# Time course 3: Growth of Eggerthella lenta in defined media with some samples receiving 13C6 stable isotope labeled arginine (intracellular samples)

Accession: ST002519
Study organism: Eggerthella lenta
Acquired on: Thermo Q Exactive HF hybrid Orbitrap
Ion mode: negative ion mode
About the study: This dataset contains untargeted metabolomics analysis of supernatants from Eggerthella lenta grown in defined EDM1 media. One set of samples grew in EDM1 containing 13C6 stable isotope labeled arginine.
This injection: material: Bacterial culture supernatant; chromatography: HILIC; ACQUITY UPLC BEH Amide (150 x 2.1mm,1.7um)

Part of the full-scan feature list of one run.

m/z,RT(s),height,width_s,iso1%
61.9794,230,3.8e4,12,-
319.0236,230,2.5e4,7,-
212.0181,230,2.1e4,15,-
190.8801,230,1.9e4,27,-
231.8653,230,1.6e4,36,-
112.9809,230,1.5e4,24,-
115.8977,230,1.5e4,20,-
205.9234,230,1.4e4,74,-
130.0596,230,1.4e4,7,-
100.9532,230,1.4e4,5,-
359.8777,230,1.4e4,8,-
284.8382,230,3.4e4,71,-
119.9470,230,2.5e4,82,-
222.8300,231,4.2e4,95,-
224.8271,231,3.7e4,98,-
256.8221,231,3.0e4,56,-
171.8316,231,2.1e4,47,-
132.8679,234,2.1e5,14,-
261.8926,234,5.4e4,85,-
213.8895,234,2.7e4,24,-
138.0196,234,1.5e4,171,-
144.9594,234,1.4e4,23,-
258.8190,235,2.9e4,31,-
177.9032,235,2.8e4,80,-
201.9576,235,2.5e4,22,-
212.1337,235,2.0e4,11,-
102.9320,235,1.8e4,21,-
247.8924,235,1.5e4,41,-
185.0600,235,1.5e4,10,-
178.9204,237,2.1e4,30,-
243.9683,237,1.4e4,17,-
253.0003,238,1.4e4,11,-
225.0366,239,3.3e4,8,-
172.9470,239,1.7e4,23,-
89.0399,239,1.6e4,27,-
231.9947,239,1.5e4,15,-
171.9470,239,1.6e5,24,-
269.9903,239,4.5e4,11,-
115.0208,239,4.3e4,29,-
284.9377,239,4.1e4,10,-
299.8663,239,3.8e4,55,-
169.8340,239,3.2e4,56,-
113.0086,239,3.1e4,11,-
253.8269,239,2.9e4,54,-
149.0455,239,2.3e4,6,-
145.0507,239,2.2e4,33,-
194.8557,239,2.1e4,52,-
325.9408,239,2.1e4,11,-
195.0511,239,1.7e4,8,-
231.8708,239,1.6e4,28,-
327.8595,239,1.5e4,22,-
188.9493,240,5.3e4,32,-
90.0278,240,3.1e4,30,-
311.1689,240,2.4e4,12,-
157.0119,240,2.3e4,23,-
229.9525,240,1.9e4,23,-
357.8806,240,1.7e4,50,-
89.0089,240,1.6e4,37,-
140.0354,241,3.6e4,11,-
281.0087,241,2.3e4,11,-
202.0723,241,1.5e4,6,-
218.0130,242,3.2e4,10,-
61.9975,242,3.1e4,8,-
112.9810,242,1.6e4,20,-
90.9885,243,4.1e4,4,-
112.9646,243,3.8e4,6,-
61.9798,243,2.8e4,9,-
112.9900,243,2.1e4,14,-
333.8388,243,2.5e4,16,-
212.0212,243,1.9e4,14,-
335.8358,243,1.9e4,12,-
215.8863,243,1.7e4,25,-
319.8278,244,1.4e4,75,-
140.9862,245,7.9e4,14,-
325.1845,245,3.3e4,20,-
294.8966,245,1.8e4,13,-
174.0020,245,1.7e4,27,-
240.8554,245,1.4e4,14,-
205.9395,245,1.4e4,20,-
113.0074,246,4.1e4,19,-
197.9633,246,4.8e4,17,-
146.9713,246,1.4e4,20,-
78.9189,247,8.1e4,2,-
291.2002,247,1.7e4,16,-
161.0263,247,1.6e4,31,-
231.9969,247,1.6e4,39,-
80.9169,248,1.5e5,2,-
165.0192,248,2.4e4,20,-
124.9840,248,1.5e4,14,-
112.9629,249,3.9e4,15,-
112.9904,249,1.9e4,17,-
112.9874,249,4.5e4,33,-
100.9610,249,2.8e4,12,-
213.7841,249,1.5e4,11,-
114.9899,249,1.5e4,45,-
320.0737,250,4.5e4,7,-
343.8166,250,3.1e4,7,-
262.8274,250,2.0e4,8,-
210.7837,250,1.7e4,8,-
251.0595,250,1.4e4,16,-
330.1944,251,3.9e4,20,-
303.0836,251,3.3e4,7,-
257.0781,251,2.7e4,7,-
289.7029,251,2.7e4,5,-
305.7640,251,2.5e4,8,-
181.0386,251,2.3e4,5,-
245.7525,251,2.2e4,9,-
259.7316,251,2.0e4,7,-
277.1844,251,1.9e4,14,-
345.8138,251,1.6e4,7,-
230.0395,251,1.6e4,4,-
269.8457,251,1.6e4,19,-
187.0976,251,1.5e4,45,-
300.7718,251,1.4e4,7,-
243.7553,252,7.9e4,8,-
239.7605,252,6.3e4,8,-
213.0494,252,3.6e4,5,-
259.0549,252,3.5e4,5,-
341.8188,252,2.2e4,8,-
212.0168,252,1.8e4,16,-
228.9937,252,1.6e4,33,-
178.8443,252,1.4e4,7,-
208.0576,252,8.3e4,5,-
290.9923,252,5.0e4,6,-
224.9881,252,3.6e4,4,-
226.9862,252,3.0e4,5,-
244.9868,252,2.3e4,6,-
307.9825,252,2.0e4,5,-
250.7390,253,1.4e5,7,-
241.7581,253,1.2e5,8,-
285.7078,253,8.0e4,6,-
287.7054,253,7.5e4,6,-
343.7214,253,5.8e4,6,-
165.8946,253,4.3e4,10,-
311.7985,253,3.9e4,8,-
283.7102,253,3.8e4,6,-
361.7810,253,3.2e4,8,-
331.6554,253,3.2e4,4,-
257.7339,253,2.9e4,7,-
243.8374,253,2.8e4,9,-
251.7871,253,2.6e4,10,-
187.8153,253,2.5e4,8,-
296.6867,253,2.5e4,5,-
359.7834,253,2.4e4,9,-
328.7887,253,2.3e4,7,-
307.8401,253,2.1e4,8,-
216.8183,253,2.1e4,8,-
349.7141,253,2.0e4,4,-
207.8469,253,1.9e4,10,-
295.7366,253,1.8e4,5,-
255.0190,253,1.6e4,20,-
263.7950,253,1.6e4,8,-
253.7843,253,1.5e4,6,-
212.8367,253,1.4e4,7,-
389.6691,253,1.4e4,4,-
206.7892,254,2.2e5,9,-
277.7581,254,2.0e5,7,-
329.1907,254,1.9e5,23,-
224.7630,254,1.9e5,8,-
299.7719,254,1.7e5,8,-
204.7915,254,1.5e5,9,-
275.7601,254,1.2e5,5,-
220.7669,254,1.1e5,8,-
345.7192,254,1.1e5,7,-
279.7560,254,1.0e5,7,-
208.7865,254,9.3e4,9,-
252.7368,254,8.4e4,7,-
347.7169,254,7.9e4,6,-
248.7411,254,5.6e4,6,-
305.0128,254,5.0e4,25,-
91.0202,254,5.0e4,7,-
270.9460,254,5.0e4,7,-
272.9441,254,4.9e4,7,-
226.7611,254,4.3e4,8,-
226.9966,254,4.1e4,24,-
229.8152,254,3.3e4,9,-
241.8394,254,3.2e4,9,-
113.0085,254,3.1e4,11,-
309.8007,254,3.0e4,8,-
224.8492,254,2.7e4,8,-
268.7772,254,2.5e4,9,-
261.8146,254,2.4e4,14,-
329.6577,254,2.4e4,5,-
294.6886,254,2.2e4,5,-
185.8176,254,2.1e4,5,-
226.8472,254,2.0e4,9,-
173.0092,254,1.9e4,8,-
249.7894,254,1.7e4,9,-
303.6812,254,1.7e4,7,-
126.9223,254,1.7e4,7,-
209.8449,254,1.6e4,7,-
305.8424,254,1.6e4,8,-
257.8322,254,1.6e4,9,-
265.7929,254,1.5e4,8,-
91.0195,255,5.3e4,28,-
256.8343,255,2.1e4,8,-
266.7797,255,1.5e4,9,-
180.8130,255,1.0e5,14,-
182.8105,255,1.8e4,15,-
112.0404,255,1.4e4,16,-
176.8174,256,1.3e5,14,-
178.0545,256,3.4e4,6,-
103.9202,258,3.2e4,17,-
190.9784,258,2.3e4,7,-
236.0049,258,1.8e4,25,-
190.8820,259,2.1e4,16,-
212.0211,259,1.8e4,9,-
245.8949,260,1.1e5,53,-
265.8774,260,4.6e4,46,-
150.9163,260,1.4e4,49,-
228.9047,261,1.8e4,35,-
392.1866,261,1.6e4,23,-
354.0317,261,1.4e4,53,-
103.0228,261,2.3e4,7,-
214.9371,261,2.1e4,22,-
195.0511,262,1.7e4,25,-
187.9078,262,1.7e4,22,-
166.8917,263,1.4e4,28,-
155.8742,264,1.6e4,24,-
292.8964,264,4.6e4,37,-
159.8868,264,3.3e4,102,-
270.9161,264,2.2e4,28,-
238.8584,264,1.8e4,18,-
127.0149,264,1.5e4,14,-
186.9263,264,1.5e4,25,-
338.8593,265,3.3e4,64,-
242.8996,265,2.0e4,26,-
286.9101,265,1.6e4,22,-
227.8687,267,8.7e4,24,-
148.9098,267,2.0e4,29,-
143.9914,267,1.8e4,28,-
185.9263,267,1.3e5,25,-
140.9861,267,4.7e4,20,-
260.9341,267,2.0e4,20,-
204.9285,267,1.7e4,20,-
89.9258,267,1.6e4,34,-
118.9268,267,1.6e4,17,-
259.9264,267,1.5e4,14,-
190.8796,268,2.6e4,12,-
214.8222,268,2.2e4,31,-
146.9057,268,2.1e4,61,-
265.8425,268,1.7e4,23,-
263.8454,268,1.7e4,21,-
287.8800,268,1.5e4,28,-
237.9306,268,1.5e4,51,-
243.9317,269,9.8e4,33,-
186.8977,269,6.0e4,34,-
229.8657,269,4.8e4,27,-
158.9388,269,3.5e4,25,-
183.8981,269,2.3e4,27,-
267.8745,269,1.6e4,46,-
85.9997,270,1.0e5,9,-
213.9168,270,1.9e4,37,-
191.9285,270,3.3e4,55,-
284.9150,271,2.0e4,17,-
174.0884,272,1.0e5,55,-
254.8878,272,2.3e4,20,-
201.9320,272,1.4e4,34,-
202.9287,273,1.5e5,30,-
212.8848,273,1.2e5,80,-
194.8966,273,4.4e4,29,-
255.8956,273,3.6e4,25,-
348.8592,273,3.2e4,42,-
188.8948,273,2.3e4,33,-
168.8871,273,1.9e5,74,-
219.9187,273,1.2e5,27,-
239.9036,273,8.7e4,58,-
240.9023,273,8.7e4,57,-
187.9814,273,4.7e4,26,-
140.9861,273,4.4e4,7,-
103.9202,273,3.8e4,33,-
247.9262,273,2.4e4,27,-
322.8649,273,1.9e4,25,-
214.8682,273,1.6e4,11,-
171.0663,273,1.6e4,9,-
212.0635,273,1.5e4,12,-
142.8759,273,1.4e4,19,-
193.9268,273,1.4e4,10,-
416.8467,274,1.5e4,21,-
257.8927,274,1.4e4,18,-
116.0717,276,9.0e4,44,-
103.0224,276,3.2e4,4,-
365.8493,276,2.2e4,35,-
187.8888,276,2.1e4,58,-
161.8847,276,1.9e4,45,-
222.9135,276,1.6e4,45,-
128.0717,276,1.5e4,70,-
221.9191,276,1.4e4,26,-
192.8997,277,1.3e5,28,-
122.8940,277,5.9e4,78,-
282.9145,277,5.5e4,25,-
170.8841,277,5.5e4,38,-
235.0824,277,4.0e4,4,-
103.0237,277,3.3e4,7,-
125.9809,277,3.1e4,28,-
113.0083,277,2.8e4,4,-
147.0107,277,2.7e4,33,-
146.9724,277,2.3e4,23,-
194.0824,277,1.7e4,14,-
129.0001,277,1.4e4,29,-
231.9984,277,1.4e4,19,-
207.0776,278,2.0e5,6,13
85.9997,278,9.9e4,28,-
195.9060,278,8.8e4,31,-
103.0063,278,3.0e4,10,-
180.9190,278,2.1e4,50,-
124.8912,278,2.1e4,47,-
228.8766,278,1.7e4,28,-
297.9079,278,1.7e4,59,-
340.8549,278,1.6e4,40,-
148.9427,278,1.5e4,41,-
270.0734,278,4.0e4,6,-
93.0080,278,3.6e4,258,-
190.8800,278,2.8e4,37,-
212.0178,278,2.4e4,31,-
149.0278,279,1.9e4,20,-
324.8618,280,1.6e4,44,-
315.1751,281,4.3e4,18,-
224.9089,282,1.7e5,89,-
144.9433,282,1.0e5,87,-
278.9381,282,3.2e4,36,-
148.9390,282,2.3e4,40,-
222.0775,282,2.8e4,7,-
61.9976,283,3.7e4,5,-
190.9791,283,2.6e4,20,-
103.0233,283,2.4e4,5,-
96.0092,283,1.6e4,34,-
91.0201,284,5.1e4,5,-
145.0143,284,4.6e4,22,-
102.9849,284,2.1e4,13,-
190.8780,286,2.2e4,9,-
261.9480,287,3.6e4,37,-
87.9254,287,2.1e4,65,-
159.0775,287,1.7e5,6,7
347.0735,287,1.3e5,5,18
145.9418,287,1.2e5,68,-
342.9872,287,3.4e4,5,-
164.0189,287,2.8e4,33,-
222.0726,287,2.6e4,5,-
84.0455,287,2.1e4,33,-
76.5150,287,2.0e4,5,-
190.9183,287,1.7e4,46,-
110.0248,287,1.6e4,10,-
76.5164,287,1.6e4,4,-
311.0501,287,1.6e4,4,-
189.9317,288,1.8e5,80,-
336.8589,288,9.7e4,90,-
327.0240,288,2.9e4,5,-
328.0792,288,2.7e4,5,-
406.0929,288,2.4e4,5,-
212.1341,288,2.4e4,24,-
192.9328,288,2.1e4,72,-
184.8898,288,2.0e4,9,-
206.9219,288,1.6e4,64,-
126.0309,288,1.5e4,87,-
212.0635,288,1.4e4,38,-
186.8881,288,1.4e4,28,-
190.8885,289,2.7e4,73,-
288.8851,290,2.8e4,40,-
113.0087,290,2.4e4,26,-
335.8622,290,2.3e4,38,-
123.0088,290,2.1e4,48,-
334.8639,290,1.5e4,65,-
312.0952,290,5.9e4,5,-
301.9429,290,2.1e4,20,-
190.9365,290,1.4e4,11,-
126.0561,291,2.8e4,16,-
329.0851,291,2.0e4,6,-
91.0070,293,2.4e4,18,-
289.9430,294,2.1e5,38,-
140.9861,294,5.0e4,17,-
291.9438,294,4.5e4,26,-
246.0887,294,3.7e4,4,-
163.0265,294,3.4e4,34,-
188.8877,294,2.4e4,30,-
100.9535,294,1.8e4,41,-
327.9193,294,1.7e4,22,-
321.9278,294,1.4e4,28,-
323.9232,295,1.6e5,31,-
191.9795,295,7.7e4,6,-
91.0193,295,5.1e4,11,-
61.9970,295,4.3e4,14,-
286.8882,295,4.2e4,40,-
212.1306,295,2.4e4,24,-
326.0368,295,2.1e4,59,-
146.9703,295,2.1e4,22,-
407.9475,295,1.7e4,13,-
380.9259,295,1.7e4,20,-
203.0828,295,1.4e4,5,-
405.9473,296,4.0e4,27,-
190.9758,296,2.9e4,23,-
147.9896,296,2.8e4,6,-
277.8770,296,1.5e4,44,-
188.0195,296,1.4e4,22,-
142.0510,297,1.4e5,109,-
130.0510,297,1.2e5,15,-
325.9239,297,3.6e4,35,-
190.9184,297,1.6e4,19,-
287.9476,297,1.6e4,28,-
388.9575,297,4.1e4,20,-
